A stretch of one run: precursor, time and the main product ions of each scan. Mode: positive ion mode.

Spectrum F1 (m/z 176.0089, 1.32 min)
| m/z | Int. |
| :-: | :-: |
| 97.995 | 454 |
| 101.003 | 566 |
| 106.999 | 891 |
| 116.005 | 376 |
| 134.953 | 87 |
| 137.001 | 879 |
| 137.998 | 178 |
| 146.006 | 1000 |
| 147.003 | 206 |
| 152.954 | 72 |

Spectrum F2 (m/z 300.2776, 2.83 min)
| m/z | Int. |
| :-: | :-: |
| 140.141 | 88 |
| 153.075 | 62 |
| 162.976 | 63 |
| 176.083 | 68 |
| 219.103 | 81 |
| 220.103 | 88 |
| 233.075 | 66 |
| 240.992 | 91 |
| 298.122 | 117 |
| 300.278 | 1000 |

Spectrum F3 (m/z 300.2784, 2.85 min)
| m/z | Int. |
| :-: | :-: |
| 140.149 | 101 |
| 145.048 | 99 |
| 162.973 | 238 |
| 179.102 | 145 |
| 186.137 | 99 |
| 220.934 | 166 |
| 233.075 | 106 |
| 240.985 | 127 |
| 298.130 | 123 |
| 300.276 | 1000 |

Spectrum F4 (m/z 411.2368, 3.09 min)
| m/z | Int. |
| :-: | :-: |
| 262.148 | 175 |
| 297.163 | 85 |
| 301.100 | 73 |
| 318.093 | 72 |
| 335.125 | 107 |
| 363.213 | 85 |
| 365.196 | 115 |
| 409.185 | 107 |
| 409.264 | 101 |
| 411.235 | 1000 |

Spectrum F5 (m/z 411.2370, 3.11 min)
| m/z | Int. |
| :-: | :-: |
| 135.077 | 67 |
| 139.021 | 72 |
| 146.073 | 62 |
| 238.108 | 68 |
| 262.152 | 175 |
| 279.155 | 86 |
| 311.048 | 68 |
| 365.196 | 193 |
| 409.188 | 86 |
| 411.235 | 1000 |

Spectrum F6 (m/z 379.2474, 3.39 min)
| m/z | Int. |
| :-: | :-: |
| 213.131 | 12 |
| 216.031 | 11 |
| 231.056 | 12 |
| 314.680 | 11 |
| 331.155 | 11 |
| 343.938 | 12 |
| 349.210 | 11 |
| 367.164 | 11 |
| 377.229 | 176 |
| 379.245 | 1000 |

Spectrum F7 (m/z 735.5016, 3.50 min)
| m/z | Int. |
| :-: | :-: |
| 165.128 | 51 |
| 235.158 | 56 |
| 377.230 | 68 |
| 379.245 | 1000 |
| 380.245 | 145 |
| 381.247 | 125 |
| 447.269 | 64 |
| 456.257 | 55 |
| 476.287 | 54 |
| 733.396 | 59 |

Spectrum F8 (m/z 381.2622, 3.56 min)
| m/z | Int. |
| :-: | :-: |
| 162.976 | 35 |
| 179.136 | 30 |
| 197.875 | 33 |
| 224.935 | 30 |
| 282.101 | 33 |
| 300.189 | 32 |
| 337.787 | 36 |
| 379.209 | 39 |
| 379.245 | 312 |
| 381.259 | 1000 |

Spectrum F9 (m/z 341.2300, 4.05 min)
| m/z | Int. |
| :-: | :-: |
| 179.091 | 131 |
| 189.103 | 86 |
| 209.115 | 220 |
| 246.939 | 91 |
| 262.975 | 87 |
| 265.138 | 265 |
| 277.189 | 94 |
| 321.208 | 106 |
| 339.210 | 291 |
| 341.228 | 1000 |

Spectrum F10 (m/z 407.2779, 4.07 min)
| m/z | Int. |
| :-: | :-: |
| 207.075 | 94 |
| 248.060 | 70 |
| 248.107 | 70 |
| 277.149 | 70 |
| 307.198 | 78 |
| 365.077 | 70 |
| 369.677 | 85 |
| 373.198 | 81 |
| 405.173 | 86 |
| 407.276 | 1000 |

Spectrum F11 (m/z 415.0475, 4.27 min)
| m/z | Int. |
| :-: | :-: |
| 105.065 | 70 |
| 140.067 | 76 |
| 176.996 | 69 |
| 204.891 | 79 |
| 263.131 | 76 |
| 273.076 | 75 |
| 337.104 | 1000 |
| 338.109 | 409 |
| 339.115 | 107 |
| 354.669 | 69 |

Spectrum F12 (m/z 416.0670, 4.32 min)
| m/z | Int. |
| :-: | :-: |
| 119.084 | 49 |
| 133.062 | 49 |
| 149.059 | 47 |
| 186.991 | 48 |
| 322.163 | 51 |
| 337.105 | 1000 |
| 338.107 | 419 |
| 339.103 | 68 |
| 345.024 | 49 |
| 413.278 | 52 |

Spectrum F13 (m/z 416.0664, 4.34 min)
| m/z | Int. |
| :-: | :-: |
| 118.087 | 82 |
| 149.059 | 128 |
| 160.993 | 73 |
| 203.903 | 82 |
| 263.125 | 76 |
| 269.098 | 71 |
| 279.201 | 71 |
| 337.103 | 1000 |
| 338.108 | 458 |
| 362.057 | 74 |

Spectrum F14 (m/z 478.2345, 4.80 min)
| m/z | Int. |
| :-: | :-: |
| 273.138 | 70 |
| 328.250 | 76 |
| 329.163 | 79 |
| 344.857 | 77 |
| 363.102 | 72 |
| 383.090 | 89 |
| 387.156 | 86 |
| 424.419 | 92 |
| 439.333 | 74 |
| 478.232 | 1000 |

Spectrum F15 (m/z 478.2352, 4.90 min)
| m/z | Int. |
| :-: | :-: |
| 237.107 | 17 |
| 279.198 | 14 |
| 382.857 | 13 |
| 397.838 | 15 |
| 398.211 | 15 |
| 417.682 | 15 |
| 420.930 | 13 |
| 424.727 | 14 |
| 469.218 | 13 |
| 478.233 | 1000 |

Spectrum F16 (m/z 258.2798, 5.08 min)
| m/z | Int. |
| :-: | :-: |
| 114.024 | 85 |
| 133.976 | 74 |
| 188.972 | 91 |
| 196.958 | 74 |
| 204.145 | 61 |
| 205.952 | 77 |
| 211.073 | 80 |
| 212.942 | 83 |
| 240.264 | 63 |
| 258.277 | 1000 |

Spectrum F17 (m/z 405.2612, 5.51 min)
| m/z | Int. |
| :-: | :-: |
| 155.072 | 90 |
| 220.939 | 90 |
| 244.090 | 90 |
| 273.188 | 97 |
| 293.210 | 90 |
| 310.052 | 93 |
| 339.143 | 86 |
| 360.975 | 88 |
| 401.810 | 86 |
| 405.263 | 1000 |

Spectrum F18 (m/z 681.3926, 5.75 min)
| m/z | Int. |
| :-: | :-: |
| 227.101 | 62 |
| 258.157 | 92 |
| 337.107 | 62 |
| 339.246 | 105 |
| 339.916 | 73 |
| 345.804 | 61 |
| 365.137 | 1000 |
| 366.141 | 235 |
| 367.139 | 65 |
| 531.811 | 64 |

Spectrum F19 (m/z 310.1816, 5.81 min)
| m/z | Int. |
| :-: | :-: |
| 137.132 | 85 |
| 151.112 | 68 |
| 198.021 | 72 |
| 219.035 | 73 |
| 227.957 | 68 |
| 231.105 | 70 |
| 273.063 | 68 |
| 289.087 | 70 |
| 295.166 | 72 |
| 310.183 | 1000 |

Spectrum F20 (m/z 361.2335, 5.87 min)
| m/z | Int. |
| :-: | :-: |
| 105.036 | 655 |
| 137.090 | 203 |
| 163.075 | 1000 |
| 249.187 | 220 |
| 278.868 | 220 |
| 301.207 | 185 |
| 316.229 | 211 |
| 338.651 | 224 |
| 359.233 | 228 |
| 361.235 | 388 |

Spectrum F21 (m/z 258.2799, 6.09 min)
| m/z | Int. |
| :-: | :-: |
| 110.997 | 55 |
| 118.093 | 62 |
| 165.125 | 62 |
| 187.004 | 66 |
| 187.023 | 57 |
| 190.169 | 55 |
| 232.926 | 70 |
| 256.262 | 57 |
| 256.301 | 255 |
| 258.279 | 1000 |

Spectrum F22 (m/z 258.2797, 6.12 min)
| m/z | Int. |
| :-: | :-: |
| 163.109 | 45 |
| 187.944 | 65 |
| 206.046 | 48 |
| 236.953 | 52 |
| 237.110 | 55 |
| 238.223 | 46 |
| 240.138 | 49 |
| 256.266 | 107 |
| 256.299 | 249 |
| 258.278 | 1000 |

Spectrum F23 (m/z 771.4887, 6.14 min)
| m/z | Int. |
| :-: | :-: |
| 161.099 | 52 |
| 223.134 | 61 |
| 285.095 | 49 |
| 311.114 | 62 |
| 362.193 | 48 |
| 371.172 | 53 |
| 399.185 | 63 |
| 433.272 | 60 |
| 566.923 | 52 |
| 771.485 | 1000 |

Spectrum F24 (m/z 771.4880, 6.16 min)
| m/z | Int. |
| :-: | :-: |
| 226.961 | 49 |
| 301.211 | 57 |
| 433.099 | 49 |
| 461.242 | 50 |
| 665.725 | 54 |
| 673.661 | 55 |
| 753.395 | 54 |
| 767.416 | 67 |
| 767.472 | 60 |
| 771.487 | 1000 |

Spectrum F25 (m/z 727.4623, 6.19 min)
| m/z | Int. |
| :-: | :-: |
| 127.031 | 55 |
| 139.075 | 61 |
| 215.082 | 74 |
| 277.133 | 61 |
| 301.173 | 55 |
| 304.936 | 54 |
| 473.513 | 66 |
| 614.768 | 68 |
| 640.877 | 65 |
| 727.459 | 1000 |

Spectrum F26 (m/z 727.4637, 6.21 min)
| m/z | Int. |
| :-: | :-: |
| 226.945 | 36 |
| 247.146 | 35 |
| 288.915 | 33 |
| 291.240 | 36 |
| 371.176 | 33 |
| 406.940 | 33 |
| 621.769 | 43 |
| 707.365 | 36 |
| 714.651 | 45 |
| 727.458 | 1000 |

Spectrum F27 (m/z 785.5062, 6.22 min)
| m/z | Int. |
| :-: | :-: |
| 179.208 | 71 |
| 292.150 | 71 |
| 389.235 | 139 |
| 444.227 | 72 |
| 630.369 | 85 |
| 631.334 | 85 |
| 633.420 | 80 |
| 676.045 | 83 |
| 676.356 | 82 |
| 785.500 | 1000 |

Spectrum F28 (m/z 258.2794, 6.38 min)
| m/z | Int. |
| :-: | :-: |
| 96.023 | 62 |
| 159.133 | 51 |
| 183.060 | 51 |
| 197.976 | 50 |
| 214.926 | 94 |
| 218.131 | 51 |
| 219.152 | 55 |
| 233.055 | 55 |
| 236.112 | 50 |
| 258.279 | 1000 |

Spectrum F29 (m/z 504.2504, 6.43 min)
| m/z | Int. |
| :-: | :-: |
| 163.111 | 292 |
| 207.214 | 273 |
| 225.079 | 273 |
| 247.228 | 298 |
| 248.939 | 273 |
| 359.223 | 317 |
| 485.344 | 453 |
| 492.235 | 280 |
| 502.365 | 292 |
| 504.245 | 1000 |

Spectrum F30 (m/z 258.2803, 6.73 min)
| m/z | Int. |
| :-: | :-: |
| 123.118 | 63 |
| 128.963 | 63 |
| 143.082 | 63 |
| 171.112 | 71 |
| 172.064 | 62 |
| 180.140 | 68 |
| 200.085 | 62 |
| 219.094 | 60 |
| 256.263 | 96 |
| 258.278 | 1000 |

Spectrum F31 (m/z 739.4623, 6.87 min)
| m/z | Int. |
| :-: | :-: |
| 145.070 | 53 |
| 180.091 | 41 |
| 248.164 | 41 |
| 362.944 | 50 |
| 441.137 | 44 |
| 517.294 | 47 |
| 612.363 | 312 |
| 613.363 | 165 |
| 648.269 | 42 |
| 739.459 | 1000 |

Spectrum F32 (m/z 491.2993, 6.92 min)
| m/z | Int. |
| :-: | :-: |
| 125.018 | 60 |
| 285.129 | 54 |
| 303.225 | 55 |
| 366.201 | 55 |
| 371.173 | 61 |
| 374.662 | 54 |
| 379.171 | 56 |
| 488.370 | 59 |
| 489.259 | 56 |
| 491.296 | 1000 |

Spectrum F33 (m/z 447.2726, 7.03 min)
| m/z | Int. |
| :-: | :-: |
| 171.122 | 59 |
| 242.946 | 66 |
| 278.902 | 66 |
| 284.124 | 65 |
| 306.993 | 70 |
| 336.216 | 65 |
| 380.680 | 72 |
| 437.225 | 89 |
| 444.344 | 90 |
| 447.269 | 1000 |

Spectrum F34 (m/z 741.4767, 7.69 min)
| m/z | Int. |
| :-: | :-: |
| 158.968 | 61 |
| 191.101 | 59 |
| 192.109 | 70 |
| 234.118 | 104 |
| 333.286 | 63 |
| 614.373 | 271 |
| 615.377 | 61 |
| 620.446 | 61 |
| 739.445 | 60 |
| 741.476 | 1000 |

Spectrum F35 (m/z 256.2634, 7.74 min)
| m/z | Int. |
| :-: | :-: |
| 113.133 | 69 |
| 131.003 | 76 |
| 133.162 | 69 |
| 174.992 | 55 |
| 196.138 | 63 |
| 213.146 | 58 |
| 215.138 | 65 |
| 245.126 | 68 |
| 254.242 | 80 |
| 256.263 | 1000 |

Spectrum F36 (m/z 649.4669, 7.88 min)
| m/z | Int. |
| :-: | :-: |
| 107.965 | 22 |
| 265.283 | 23 |
| 309.156 | 22 |
| 311.220 | 35 |
| 356.208 | 22 |
| 361.236 | 149 |
| 362.240 | 44 |
| 372.189 | 25 |
| 647.424 | 28 |
| 649.465 | 1000 |

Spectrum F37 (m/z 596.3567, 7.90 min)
| m/z | Int. |
| :-: | :-: |
| 158.969 | 93 |
| 357.249 | 89 |
| 362.876 | 89 |
| 373.907 | 88 |
| 423.174 | 84 |
| 449.284 | 83 |
| 572.181 | 88 |
| 586.335 | 91 |
| 593.372 | 77 |
| 596.352 | 1000 |

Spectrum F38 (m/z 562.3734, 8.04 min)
| m/z | Int. |
| :-: | :-: |
| 188.100 | 83 |
| 220.931 | 133 |
| 287.189 | 85 |
| 288.928 | 113 |
| 449.314 | 85 |
| 464.282 | 110 |
| 524.002 | 77 |
| 529.621 | 115 |
| 540.614 | 85 |
| 562.371 | 1000 |

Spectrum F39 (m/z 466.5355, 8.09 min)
| m/z | Int. |
| :-: | :-: |
| 218.896 | 79 |
| 242.268 | 86 |
| 277.183 | 73 |
| 304.248 | 78 |
| 311.926 | 78 |
| 338.699 | 87 |
| 398.824 | 71 |
| 463.282 | 71 |
| 463.774 | 192 |
| 466.533 | 1000 |

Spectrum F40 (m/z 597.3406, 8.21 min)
| m/z | Int. |
| :-: | :-: |
| 199.149 | 85 |
| 215.140 | 80 |
| 429.214 | 85 |
| 431.782 | 82 |
| 446.710 | 92 |
| 501.270 | 80 |
| 517.530 | 82 |
| 539.143 | 94 |
| 595.371 | 184 |
| 597.339 | 1000 |

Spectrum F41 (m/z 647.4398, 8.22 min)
| m/z | Int. |
| :-: | :-: |
| 149.059 | 522 |
| 151.117 | 530 |
| 248.148 | 461 |
| 311.214 | 548 |
| 323.262 | 426 |
| 360.159 | 478 |
| 363.248 | 1000 |
| 364.253 | 400 |
| 514.713 | 487 |
| 599.322 | 400 |

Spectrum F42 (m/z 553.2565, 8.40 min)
| m/z | Int. |
| :-: | :-: |
| 153.095 | 59 |
| 291.074 | 69 |
| 316.286 | 65 |
| 357.859 | 62 |
| 379.939 | 69 |
| 418.899 | 66 |
| 419.164 | 159 |
| 482.726 | 93 |
| 551.346 | 125 |
| 553.255 | 1000 |

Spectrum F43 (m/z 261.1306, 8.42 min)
| m/z | Int. |
| :-: | :-: |
| 144.000 | 53 |
| 190.980 | 64 |
| 198.125 | 62 |
| 227.207 | 72 |
| 258.280 | 115 |
| 258.929 | 60 |
| 259.086 | 44 |
| 259.147 | 56 |
| 259.286 | 107 |
| 261.130 | 1000 |

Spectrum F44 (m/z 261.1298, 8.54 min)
| m/z | Int. |
| :-: | :-: |
| 109.103 | 78 |
| 134.172 | 83 |
| 152.950 | 88 |
| 183.119 | 100 |
| 205.087 | 78 |
| 258.277 | 80 |
| 259.087 | 85 |
| 259.117 | 107 |
| 259.280 | 242 |
| 261.130 | 1000 |

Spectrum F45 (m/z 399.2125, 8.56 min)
| m/z | Int. |
| :-: | :-: |
| 133.985 | 25 |
| 182.818 | 31 |
| 202.100 | 23 |
| 218.119 | 31 |
| 303.010 | 32 |
| 319.863 | 25 |
| 325.781 | 23 |
| 380.381 | 25 |
| 397.378 | 25 |
| 399.210 | 1000 |

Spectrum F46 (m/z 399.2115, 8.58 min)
| m/z | Int. |
| :-: | :-: |
| 224.258 | 33 |
| 243.067 | 44 |
| 281.871 | 35 |
| 283.260 | 49 |
| 302.141 | 35 |
| 330.924 | 34 |
| 339.204 | 39 |
| 357.143 | 43 |
| 397.236 | 39 |
| 399.210 | 1000 |

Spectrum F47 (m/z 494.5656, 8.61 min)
| m/z | Int. |
| :-: | :-: |
| 104.135 | 72 |
| 133.088 | 83 |
| 177.110 | 69 |
| 179.102 | 68 |
| 242.287 | 70 |
| 281.097 | 103 |
| 424.908 | 66 |
| 461.426 | 66 |
| 483.254 | 66 |
| 494.562 | 1000 |

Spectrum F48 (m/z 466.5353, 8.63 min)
| m/z | Int. |
| :-: | :-: |
| 229.212 | 34 |
| 356.046 | 37 |
| 373.215 | 41 |
| 385.331 | 34 |
| 430.766 | 44 |
| 458.447 | 43 |
| 463.302 | 56 |
| 463.786 | 35 |
| 464.269 | 38 |
| 466.535 | 1000 |

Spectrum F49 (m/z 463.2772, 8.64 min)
| m/z | Int. |
| :-: | :-: |
| 144.072 | 966 |
| 149.134 | 1000 |
| 172.066 | 817 |
| 220.912 | 783 |
| 243.136 | 966 |
| 324.891 | 833 |
| 335.192 | 783 |
| 395.895 | 950 |
| 424.199 | 783 |
| 460.289 | 850 |

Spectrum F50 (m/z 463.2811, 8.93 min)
| m/z | Int. |
| :-: | :-: |
| 194.933 | 796 |
| 232.894 | 908 |
| 239.149 | 852 |
| 242.283 | 778 |
| 250.109 | 889 |
| 332.142 | 1000 |
| 345.191 | 1000 |
| 361.316 | 926 |
| 375.202 | 815 |
| 460.789 | 796 |

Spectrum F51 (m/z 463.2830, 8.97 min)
| m/z | Int. |
| :-: | :-: |
| 133.081 | 620 |
| 169.116 | 607 |
| 238.826 | 506 |
| 241.884 | 557 |
| 242.286 | 1000 |
| 263.118 | 506 |
| 337.166 | 595 |
| 391.284 | 544 |
| 405.933 | 633 |
| 461.283 | 620 |

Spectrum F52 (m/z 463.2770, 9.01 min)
| m/z | Int. |
| :-: | :-: |
| 157.120 | 833 |
| 242.287 | 1000 |
| 263.157 | 814 |
| 275.168 | 814 |
| 277.186 | 740 |
| 289.927 | 722 |
| 329.239 | 963 |
| 372.073 | 833 |
| 374.892 | 870 |
| 397.699 | 704 |

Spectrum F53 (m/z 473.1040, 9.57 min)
| m/z | Int. |
| :-: | :-: |
| 116.052 | 151 |
| 172.113 | 424 |
| 217.899 | 86 |
| 351.691 | 98 |
| 360.309 | 137 |
| 391.299 | 133 |
| 471.103 | 1000 |
| 471.286 | 116 |
| 471.326 | 156 |
| 473.100 | 839 |

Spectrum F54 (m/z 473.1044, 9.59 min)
| m/z | Int. |
| :-: | :-: |
| 128.141 | 68 |
| 172.114 | 236 |
| 173.119 | 130 |
| 270.973 | 66 |
| 337.005 | 78 |
| 403.287 | 76 |
| 420.807 | 72 |
| 471.104 | 1000 |
| 471.321 | 79 |
| 473.100 | 519 |

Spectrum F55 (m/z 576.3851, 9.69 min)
| m/z | Int. |
| :-: | :-: |
| 213.070 | 161 |
| 251.130 | 161 |
| 271.172 | 146 |
| 290.144 | 172 |
| 439.142 | 164 |
| 439.864 | 137 |
| 442.874 | 184 |
| 540.504 | 158 |
| 574.410 | 447 |
| 576.384 | 1000 |

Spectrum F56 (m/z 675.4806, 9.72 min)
| m/z | Int. |
| :-: | :-: |
| 158.966 | 93 |
| 195.996 | 81 |
| 226.955 | 81 |
| 256.954 | 71 |
| 264.930 | 70 |
| 336.951 | 93 |
| 473.816 | 87 |
| 474.961 | 74 |
| 545.201 | 81 |
| 675.477 | 1000 |

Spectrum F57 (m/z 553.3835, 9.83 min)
| m/z | Int. |
| :-: | :-: |
| 123.116 | 108 |
| 235.207 | 143 |
| 253.211 | 172 |
| 340.354 | 178 |
| 424.317 | 115 |
| 468.296 | 112 |
| 519.311 | 104 |
| 537.476 | 165 |
| 551.345 | 326 |
| 553.381 | 1000 |

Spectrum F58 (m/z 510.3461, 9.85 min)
| m/z | Int. |
| :-: | :-: |
| 226.955 | 164 |
| 306.887 | 168 |
| 308.883 | 109 |
| 373.203 | 116 |
| 492.565 | 141 |
| 507.334 | 227 |
| 507.935 | 126 |
| 508.329 | 132 |
| 508.580 | 735 |
| 510.345 | 1000 |

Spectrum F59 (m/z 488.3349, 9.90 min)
| m/z | Int. |
| :-: | :-: |
| 200.947 | 101 |
| 286.898 | 110 |
| 352.895 | 137 |
| 477.834 | 108 |
| 485.238 | 128 |
| 485.295 | 172 |
| 485.792 | 104 |
| 486.283 | 110 |
| 486.345 | 101 |
| 488.330 | 1000 |

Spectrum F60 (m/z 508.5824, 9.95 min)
| m/z | Int. |
| :-: | :-: |
| 171.063 | 88 |
| 200.175 | 80 |
| 207.971 | 105 |
| 347.261 | 103 |
| 428.254 | 84 |
| 437.176 | 126 |
| 441.753 | 88 |
| 445.315 | 80 |
| 506.343 | 160 |
| 508.582 | 1000 |

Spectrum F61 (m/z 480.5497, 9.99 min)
| m/z | Int. |
| :-: | :-: |
| 228.288 | 64 |
| 259.117 | 56 |
| 265.963 | 47 |
| 357.098 | 47 |
| 376.219 | 49 |
| 444.307 | 50 |
| 446.083 | 47 |
| 474.305 | 72 |
| 478.323 | 54 |
| 480.550 | 1000 |

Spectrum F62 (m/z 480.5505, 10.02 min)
| m/z | Int. |
| :-: | :-: |
| 192.960 | 49 |
| 226.960 | 65 |
| 228.267 | 58 |
| 294.951 | 54 |
| 413.264 | 44 |
| 417.007 | 72 |
| 439.229 | 49 |
| 477.219 | 51 |
| 477.362 | 46 |
| 480.549 | 1000 |

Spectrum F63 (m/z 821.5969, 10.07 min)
| m/z | Int. |
| :-: | :-: |
| 145.113 | 102 |
| 158.961 | 205 |
| 162.941 | 102 |
| 226.950 | 262 |
| 303.967 | 104 |
| 362.915 | 167 |
| 430.913 | 104 |
| 500.909 | 129 |
| 560.407 | 106 |
| 821.598 | 1000 |

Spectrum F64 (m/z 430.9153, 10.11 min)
| m/z | Int. |
| :-: | :-: |
| 131.993 | 96 |
| 135.121 | 87 |
| 158.966 | 109 |
| 226.143 | 82 |
| 226.951 | 1000 |
| 362.923 | 142 |
| 398.728 | 94 |
| 428.301 | 91 |
| 429.281 | 161 |
| 429.313 | 175 |

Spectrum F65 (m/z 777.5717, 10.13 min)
| m/z | Int. |
| :-: | :-: |
| 163.114 | 112 |
| 174.942 | 97 |
| 226.951 | 139 |
| 227.966 | 88 |
| 228.962 | 86 |
| 234.192 | 88 |
| 506.838 | 88 |
| 775.448 | 117 |
| 775.498 | 90 |
| 777.567 | 1000 |

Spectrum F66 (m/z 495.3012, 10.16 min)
| m/z | Int. |
| :-: | :-: |
| 226.952 | 201 |
| 259.788 | 44 |
| 270.322 | 68 |
| 292.961 | 40 |
| 294.940 | 61 |
| 362.933 | 85 |
| 364.728 | 44 |
| 492.554 | 79 |
| 493.549 | 42 |
| 495.300 | 1000 |

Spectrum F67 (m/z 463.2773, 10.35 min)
| m/z | Int. |
| :-: | :-: |
| 184.885 | 800 |
| 242.283 | 782 |
| 244.949 | 836 |
| 270.321 | 891 |
| 337.170 | 818 |
| 342.729 | 872 |
| 393.214 | 1000 |
| 395.259 | 909 |
| 443.817 | 891 |
| 461.282 | 945 |

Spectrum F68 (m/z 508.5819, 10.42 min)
| m/z | Int. |
| :-: | :-: |
| 208.045 | 61 |
| 226.948 | 133 |
| 240.932 | 53 |
| 306.897 | 42 |
| 308.886 | 76 |
| 327.192 | 51 |
| 439.146 | 61 |
| 466.266 | 41 |
| 481.258 | 45 |
| 508.580 | 1000 |

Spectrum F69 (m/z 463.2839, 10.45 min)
| m/z | Int. |
| :-: | :-: |
| 214.257 | 415 |
| 226.957 | 593 |
| 231.066 | 373 |
| 256.965 | 508 |
| 365.246 | 373 |
| 393.207 | 542 |
| 414.775 | 398 |
| 418.822 | 475 |
| 438.780 | 534 |
| 463.288 | 1000 |

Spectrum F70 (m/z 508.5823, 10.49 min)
| m/z | Int. |
| :-: | :-: |
| 144.078 | 60 |
| 226.949 | 84 |
| 254.290 | 62 |
| 256.301 | 56 |
| 306.899 | 75 |
| 312.165 | 58 |
| 371.172 | 115 |
| 480.250 | 64 |
| 505.860 | 58 |
| 508.579 | 1000 |

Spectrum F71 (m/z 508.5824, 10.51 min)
| m/z | Int. |
| :-: | :-: |
| 155.064 | 52 |
| 174.937 | 51 |
| 226.956 | 64 |
| 270.311 | 52 |
| 284.292 | 64 |
| 306.897 | 58 |
| 371.163 | 86 |
| 423.166 | 71 |
| 443.272 | 56 |
| 508.581 | 1000 |

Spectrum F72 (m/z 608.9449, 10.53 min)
| m/z | Int. |
| :-: | :-: |
| 158.964 | 384 |
| 203.066 | 408 |
| 265.960 | 1000 |
| 308.893 | 560 |
| 336.929 | 448 |
| 366.901 | 440 |
| 402.935 | 416 |
| 472.902 | 552 |
| 564.968 | 424 |
| 605.426 | 472 |

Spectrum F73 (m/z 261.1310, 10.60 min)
| m/z | Int. |
| :-: | :-: |
| 107.970 | 53 |
| 113.062 | 53 |
| 177.802 | 45 |
| 178.985 | 49 |
| 206.947 | 51 |
| 232.876 | 49 |
| 248.130 | 56 |
| 259.072 | 80 |
| 259.117 | 62 |
| 261.131 | 1000 |

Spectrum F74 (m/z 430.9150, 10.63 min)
| m/z | Int. |
| :-: | :-: |
| 158.964 | 77 |
| 184.886 | 105 |
| 206.967 | 66 |
| 226.952 | 1000 |
| 292.967 | 66 |
| 362.923 | 83 |
| 415.258 | 68 |
| 428.226 | 100 |
| 428.343 | 84 |
| 429.315 | 88 |

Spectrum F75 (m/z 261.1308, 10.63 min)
| m/z | Int. |
| :-: | :-: |
| 139.941 | 65 |
| 178.990 | 95 |
| 180.945 | 92 |
| 180.987 | 56 |
| 203.021 | 59 |
| 228.893 | 59 |
| 259.028 | 54 |
| 259.124 | 84 |
| 259.286 | 152 |
| 261.131 | 1000 |

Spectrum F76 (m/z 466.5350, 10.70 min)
| m/z | Int. |
| :-: | :-: |
| 99.108 | 74 |
| 129.989 | 84 |
| 242.286 | 79 |
| 259.926 | 77 |
| 305.245 | 71 |
| 320.833 | 72 |
| 328.139 | 82 |
| 463.283 | 127 |
| 463.774 | 121 |
| 466.532 | 1000 |

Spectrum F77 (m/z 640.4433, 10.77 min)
| m/z | Int. |
| :-: | :-: |
| 226.949 | 151 |
| 229.959 | 86 |
| 240.119 | 96 |
| 242.729 | 86 |
| 242.929 | 96 |
| 339.025 | 114 |
| 596.951 | 100 |
| 606.387 | 134 |
| 608.383 | 118 |
| 640.441 | 1000 |

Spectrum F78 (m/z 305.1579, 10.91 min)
| m/z | Int. |
| :-: | :-: |
| 45.005 | 48 |
| 100.007 | 45 |
| 216.905 | 59 |
| 238.909 | 51 |
| 281.868 | 68 |
| 303.109 | 35 |
| 303.161 | 50 |
| 305.158 | 1000 |

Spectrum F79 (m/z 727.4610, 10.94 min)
| m/z | Int. |
| :-: | :-: |
| 184.885 | 136 |
| 226.955 | 120 |
| 320.861 | 120 |
| 592.819 | 159 |
| 593.809 | 187 |
| 685.438 | 302 |
| 686.440 | 153 |
| 724.487 | 181 |
| 725.362 | 126 |
| 727.457 | 1000 |

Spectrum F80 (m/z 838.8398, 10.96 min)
| m/z | Int. |
| :-: | :-: |
| 226.951 | 1000 |
| 243.944 | 134 |
| 332.821 | 111 |
| 362.931 | 252 |
| 430.910 | 435 |
| 496.354 | 125 |
| 498.899 | 120 |
| 566.894 | 283 |
| 634.864 | 147 |
| 702.862 | 297 |

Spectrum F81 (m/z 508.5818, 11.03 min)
| m/z | Int. |
| :-: | :-: |
| 127.145 | 32 |
| 226.955 | 57 |
| 256.303 | 52 |
| 374.881 | 30 |
| 439.135 | 30 |
| 453.270 | 31 |
| 466.131 | 37 |
| 505.381 | 40 |
| 506.565 | 56 |
| 508.580 | 1000 |

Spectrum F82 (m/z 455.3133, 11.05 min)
| m/z | Int. |
| :-: | :-: |
| 184.888 | 71 |
| 233.115 | 51 |
| 252.880 | 41 |
| 254.283 | 47 |
| 320.864 | 51 |
| 394.227 | 42 |
| 453.309 | 44 |
| 453.526 | 59 |
| 453.793 | 51 |
| 455.313 | 1000 |

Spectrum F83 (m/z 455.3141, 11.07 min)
| m/z | Int. |
| :-: | :-: |
| 134.096 | 52 |
| 175.016 | 63 |
| 184.888 | 55 |
| 252.873 | 59 |
| 321.871 | 59 |
| 372.167 | 48 |
| 452.307 | 61 |
| 452.519 | 65 |
| 453.257 | 76 |
| 455.315 | 1000 |

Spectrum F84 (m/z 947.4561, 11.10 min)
| m/z | Int. |
| :-: | :-: |
| 158.964 | 31 |
| 226.950 | 49 |
| 280.147 | 30 |
| 362.928 | 31 |
| 455.310 | 24 |
| 494.562 | 34 |
| 535.273 | 24 |
| 566.252 | 26 |
| 593.269 | 36 |
| 947.453 | 1000 |

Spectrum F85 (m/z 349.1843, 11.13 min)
| m/z | Int. |
| :-: | :-: |
| 240.073 | 65 |
| 249.143 | 79 |
| 282.982 | 69 |
| 332.978 | 77 |
| 347.177 | 72 |
| 347.215 | 55 |
| 347.350 | 87 |
| 349.184 | 1000 |

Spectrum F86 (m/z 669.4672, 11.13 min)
| m/z | Int. |
| :-: | :-: |
| 158.961 | 104 |
| 226.950 | 292 |
| 265.955 | 156 |
| 294.942 | 124 |
| 362.920 | 109 |
| 430.915 | 180 |
| 616.308 | 93 |
| 636.918 | 98 |
| 667.404 | 209 |
| 669.466 | 1000 |

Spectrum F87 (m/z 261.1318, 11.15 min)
| m/z | Int. |
| :-: | :-: |
| 102.871 | 52 |
| 165.151 | 52 |
| 187.099 | 47 |
| 188.989 | 67 |
| 230.878 | 55 |
| 239.124 | 45 |
| 259.140 | 68 |
| 261.130 | 1000 |

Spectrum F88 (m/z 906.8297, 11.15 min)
| m/z | Int. |
| :-: | :-: |
| 158.961 | 155 |
| 226.953 | 1000 |
| 294.934 | 206 |
| 362.923 | 193 |
| 430.912 | 178 |
| 566.884 | 203 |
| 702.867 | 191 |
| 903.549 | 148 |
| 904.567 | 178 |
| 904.792 | 150 |

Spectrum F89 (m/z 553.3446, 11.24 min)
| m/z | Int. |
| :-: | :-: |
| 441.213 | 54 |
| 442.221 | 75 |
| 497.278 | 1000 |
| 498.282 | 271 |
| 499.276 | 64 |
| 504.537 | 39 |
| 550.562 | 43 |
| 550.629 | 42 |
| 551.349 | 177 |
| 551.622 | 41 |

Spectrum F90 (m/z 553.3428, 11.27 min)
| m/z | Int. |
| :-: | :-: |
| 284.914 | 131 |
| 347.284 | 104 |
| 455.322 | 102 |
| 465.242 | 123 |
| 497.280 | 1000 |
| 498.281 | 454 |
| 550.622 | 267 |
| 550.697 | 125 |
| 551.357 | 419 |
| 551.630 | 152 |

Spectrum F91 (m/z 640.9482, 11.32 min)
| m/z | Int. |
| :-: | :-: |
| 192.109 | 138 |
| 226.959 | 202 |
| 284.282 | 113 |
| 336.928 | 103 |
| 413.414 | 113 |
| 638.295 | 140 |
| 638.536 | 103 |
| 638.670 | 175 |
| 639.405 | 1000 |
| 640.945 | 315 |

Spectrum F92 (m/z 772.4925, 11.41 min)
| m/z | Int. |
| :-: | :-: |
| 158.964 | 184 |
| 226.950 | 1000 |
| 294.939 | 165 |
| 362.928 | 275 |
| 430.910 | 312 |
| 498.906 | 303 |
| 634.879 | 263 |
| 702.861 | 138 |
| 770.840 | 199 |
| 772.487 | 515 |

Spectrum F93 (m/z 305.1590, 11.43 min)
| m/z | Int. |
| :-: | :-: |
| 203.111 | 69 |
| 239.907 | 57 |
| 303.114 | 80 |
| 303.153 | 107 |
| 303.190 | 46 |
| 305.156 | 1000 |

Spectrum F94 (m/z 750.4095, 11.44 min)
| m/z | Int. |
| :-: | :-: |
| 226.957 | 116 |
| 446.887 | 98 |
| 683.435 | 103 |
| 709.378 | 1000 |
| 710.383 | 461 |
| 711.385 | 680 |
| 712.391 | 128 |
| 713.377 | 109 |
| 746.843 | 199 |
| 747.847 | 224 |

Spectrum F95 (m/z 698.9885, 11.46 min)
| m/z | Int. |
| :-: | :-: |
| 158.971 | 210 |
| 226.952 | 1000 |
| 362.929 | 340 |
| 430.913 | 577 |
| 498.900 | 192 |
| 566.895 | 388 |
| 634.876 | 291 |
| 695.421 | 178 |
| 697.467 | 185 |
| 698.987 | 464 |

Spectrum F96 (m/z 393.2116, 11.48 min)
| m/z | Int. |
| :-: | :-: |
| 120.987 | 84 |
| 129.988 | 77 |
| 158.964 | 186 |
| 198.985 | 79 |
| 212.187 | 74 |
| 226.950 | 130 |
| 260.888 | 81 |
| 361.659 | 93 |
| 391.275 | 81 |
| 393.209 | 1000 |

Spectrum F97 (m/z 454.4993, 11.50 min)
| m/z | Int. |
| :-: | :-: |
| 184.887 | 88 |
| 254.281 | 176 |
| 259.286 | 69 |
| 326.032 | 61 |
| 413.263 | 82 |
| 436.484 | 79 |
| 451.508 | 58 |
| 452.219 | 82 |
| 452.514 | 493 |
| 454.493 | 1000 |

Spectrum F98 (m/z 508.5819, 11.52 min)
| m/z | Int. |
| :-: | :-: |
| 256.267 | 679 |
| 270.315 | 667 |
| 271.309 | 791 |
| 279.892 | 692 |
| 378.825 | 729 |
| 421.230 | 667 |
| 437.237 | 951 |
| 441.297 | 827 |
| 464.530 | 1000 |
| 506.522 | 951 |

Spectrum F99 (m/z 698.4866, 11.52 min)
| m/z | Int. |
| :-: | :-: |
| 218.919 | 112 |
| 226.949 | 460 |
| 294.799 | 92 |
| 311.299 | 102 |
| 362.929 | 167 |
| 430.913 | 273 |
| 498.899 | 79 |
| 566.885 | 404 |
| 634.881 | 112 |
| 698.483 | 1000 |

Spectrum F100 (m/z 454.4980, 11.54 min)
| m/z | Int. |
| :-: | :-: |
| 199.162 | 70 |
| 226.948 | 82 |
| 252.870 | 76 |
| 254.280 | 186 |
| 255.294 | 83 |
| 315.154 | 125 |
| 330.135 | 72 |
| 413.266 | 106 |
| 452.518 | 754 |
| 454.499 | 1000 |

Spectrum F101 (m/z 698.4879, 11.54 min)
| m/z | Int. |
| :-: | :-: |
| 226.950 | 586 |
| 272.199 | 56 |
| 311.288 | 113 |
| 362.923 | 119 |
| 385.279 | 61 |
| 430.911 | 107 |
| 498.904 | 73 |
| 566.889 | 179 |
| 696.545 | 57 |
| 698.485 | 1000 |

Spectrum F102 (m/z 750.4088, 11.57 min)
| m/z | Int. |
| :-: | :-: |
| 654.308 | 39 |
| 693.346 | 39 |
| 696.348 | 38 |
| 709.379 | 1000 |
| 710.382 | 517 |
| 711.380 | 506 |
| 712.379 | 234 |
| 713.386 | 128 |
| 746.842 | 70 |
| 750.412 | 61 |

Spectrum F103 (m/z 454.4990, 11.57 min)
| m/z | Int. |
| :-: | :-: |
| 158.972 | 56 |
| 226.251 | 94 |
| 228.264 | 56 |
| 245.063 | 56 |
| 371.928 | 61 |
| 384.705 | 69 |
| 436.464 | 57 |
| 452.520 | 1000 |
| 452.796 | 75 |
| 454.495 | 927 |

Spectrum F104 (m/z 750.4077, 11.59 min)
| m/z | Int. |
| :-: | :-: |
| 158.962 | 74 |
| 226.953 | 66 |
| 653.309 | 44 |
| 709.380 | 1000 |
| 710.383 | 417 |
| 711.379 | 578 |
| 712.377 | 244 |
| 713.389 | 51 |
| 746.848 | 54 |
| 747.846 | 61 |

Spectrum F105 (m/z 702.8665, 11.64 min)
| m/z | Int. |
| :-: | :-: |
| 158.966 | 507 |
| 226.952 | 891 |
| 345.163 | 213 |
| 362.925 | 503 |
| 430.916 | 1000 |
| 431.947 | 146 |
| 498.899 | 172 |
| 698.987 | 316 |
| 699.495 | 357 |
| 699.988 | 228 |

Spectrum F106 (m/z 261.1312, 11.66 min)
| m/z | Int. |
| :-: | :-: |
| 70.063 | 78 |
| 157.056 | 61 |
| 181.089 | 61 |
| 183.109 | 56 |
| 188.988 | 61 |
| 216.055 | 49 |
| 249.159 | 60 |
| 259.089 | 68 |
| 259.288 | 50 |
| 261.131 | 1000 |

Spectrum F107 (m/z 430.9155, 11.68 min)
| m/z | Int. |
| :-: | :-: |
| 111.930 | 53 |
| 158.965 | 290 |
| 226.951 | 1000 |
| 228.952 | 64 |
| 320.877 | 74 |
| 362.932 | 83 |
| 369.189 | 54 |
| 429.268 | 77 |
| 429.318 | 124 |
| 429.380 | 65 |

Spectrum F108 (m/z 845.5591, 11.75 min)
| m/z | Int. |
| :-: | :-: |
| 226.953 | 186 |
| 447.217 | 370 |
| 461.235 | 240 |
| 462.240 | 519 |
| 463.246 | 203 |
| 548.276 | 373 |
| 645.348 | 135 |
| 828.543 | 182 |
| 843.589 | 140 |
| 845.558 | 1000 |

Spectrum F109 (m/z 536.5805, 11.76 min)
| m/z | Int. |
| :-: | :-: |
| 226.950 | 187 |
| 256.270 | 140 |
| 284.302 | 388 |
| 336.805 | 105 |
| 360.374 | 133 |
| 505.315 | 133 |
| 506.090 | 107 |
| 533.576 | 138 |
| 534.573 | 111 |
| 536.576 | 1000 |

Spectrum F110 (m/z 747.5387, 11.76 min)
| m/z | Int. |
| :-: | :-: |
| 226.949 | 156 |
| 430.924 | 66 |
| 631.420 | 63 |
| 653.313 | 75 |
| 709.379 | 1000 |
| 710.379 | 443 |
| 711.378 | 281 |
| 712.382 | 131 |
| 745.833 | 67 |
| 747.536 | 658 |

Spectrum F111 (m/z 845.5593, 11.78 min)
| m/z | Int. |
| :-: | :-: |
| 226.948 | 153 |
| 447.215 | 427 |
| 461.236 | 218 |
| 462.239 | 413 |
| 463.238 | 182 |
| 517.248 | 225 |
| 548.278 | 325 |
| 578.282 | 188 |
| 843.569 | 166 |
| 845.552 | 1000 |

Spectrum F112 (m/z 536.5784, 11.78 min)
| m/z | Int. |
| :-: | :-: |
| 265.955 | 112 |
| 284.294 | 98 |
| 285.291 | 66 |
| 340.358 | 61 |
| 494.530 | 117 |
| 499.346 | 61 |
| 533.391 | 61 |
| 533.577 | 79 |
| 534.575 | 75 |
| 536.575 | 1000 |

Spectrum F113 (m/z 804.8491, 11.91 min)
| m/z | Int. |
| :-: | :-: |
| 77.943 | 101 |
| 226.951 | 1000 |
| 227.952 | 248 |
| 362.930 | 149 |
| 430.912 | 141 |
| 498.897 | 261 |
| 566.890 | 124 |
| 568.267 | 110 |
| 634.885 | 166 |
| 666.816 | 107 |

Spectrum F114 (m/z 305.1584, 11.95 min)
| m/z | Int. |
| :-: | :-: |
| 156.167 | 52 |
| 212.229 | 53 |
| 229.852 | 56 |
| 236.899 | 44 |
| 241.062 | 56 |
| 247.122 | 59 |
| 303.132 | 47 |
| 303.191 | 112 |
| 305.158 | 1000 |

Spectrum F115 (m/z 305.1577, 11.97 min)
| m/z | Int. |
| :-: | :-: |
| 203.106 | 75 |
| 210.135 | 53 |
| 235.132 | 50 |
| 243.127 | 50 |
| 287.186 | 61 |
| 303.080 | 55 |
| 303.109 | 117 |
| 303.142 | 191 |
| 303.184 | 65 |
| 305.158 | 1000 |

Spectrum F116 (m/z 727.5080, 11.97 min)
| m/z | Int. |
| :-: | :-: |
| 337.182 | 88 |
| 388.856 | 120 |
| 591.562 | 102 |
| 685.436 | 653 |
| 686.436 | 399 |
| 687.451 | 140 |
| 688.447 | 82 |
| 725.026 | 79 |
| 725.483 | 93 |
| 727.508 | 1000 |

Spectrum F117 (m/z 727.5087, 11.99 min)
| m/z | Int. |
| :-: | :-: |
| 226.954 | 80 |
| 362.929 | 28 |
| 590.544 | 29 |
| 685.436 | 1000 |
| 686.436 | 527 |
| 686.545 | 32 |
| 687.445 | 122 |
| 687.747 | 34 |
| 689.458 | 31 |
| 727.505 | 257 |

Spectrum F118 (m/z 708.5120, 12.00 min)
| m/z | Int. |
| :-: | :-: |
| 226.950 | 300 |
| 439.205 | 337 |
| 495.263 | 972 |
| 496.263 | 402 |
| 497.276 | 198 |
| 551.331 | 591 |
| 552.326 | 200 |
| 663.454 | 1000 |
| 664.454 | 409 |
| 708.513 | 833 |

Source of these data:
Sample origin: Cyanobacteria
Mass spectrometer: maXis
Preparation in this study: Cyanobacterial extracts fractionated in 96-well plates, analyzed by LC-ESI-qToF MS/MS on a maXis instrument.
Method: LC-ESI-qToF MS/MS, maXis
Data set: Cyanobacteria
